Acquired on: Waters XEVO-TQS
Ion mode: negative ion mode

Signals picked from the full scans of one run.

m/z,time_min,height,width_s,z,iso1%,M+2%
132.401,0.31,2.4e7,6,-,-,-
135.218,0.31,1.6e7,12,-,-,-
132.337,0.31,1.5e7,8,-,-,-
135.282,0.31,1.3e7,6,-,-,-
137.011,0.31,1.2e7,6,-,-,-
134.322,0.31,1.1e7,10,-,-,-
272.702,0.31,1.1e7,8,-,-,-
136.563,0.31,1.0e7,10,-,-,-
136.627,0.31,1.0e7,12,-,-,-
137.204,0.31,9.8e6,10,-,-,-
665.237,0.31,9.4e6,10,-,-,-
311.120,0.31,8.5e6,10,-,-,-
178.956,0.31,7.8e6,18,-,-,-
136.371,0.31,7.5e6,16,-,-,-
288.710,0.31,7.4e6,12,-,-,-
288.774,0.31,7.2e6,12,-,-,-
235.051,0.31,6.6e6,20,-,-,-
311.312,0.31,6.6e6,10,-,-,-
326.679,0.31,6.3e6,6,-,-,-
334.619,0.31,6.3e6,16,-,-,-
310.992,0.31,6.1e6,12,-,-,-
665.749,0.31,5.7e6,8,-,-,-
179.084,0.31,5.6e6,14,-,-,-
310.736,0.31,5.1e6,14,-,-,-
310.864,0.31,5.0e6,14,-,-,-
324.695,0.31,4.8e6,14,-,-,-
234.602,0.31,4.7e6,18,-,-,-
327.128,0.31,4.7e6,12,-,-,-
311.056,0.31,4.6e6,10,-,-,-
311.184,0.34,4.7e6,20,-,-,-
324.951,0.34,4.0e6,16,-,-,-
325.207,0.37,3.4e6,27,-,-,-
243.183,0.41,1.4e7,6,-,-,-
242.991,0.41,1.3e7,10,-,-,-
242.927,0.41,1.3e7,10,-,-,-
243.247,0.41,1.2e7,10,-,-,-
243.055,0.41,1.1e7,12,-,-,-
243.375,0.41,1.1e7,8,-,-,-
243.119,0.41,1.0e7,10,-,-,-
242.735,0.41,9.7e6,10,-,-,-
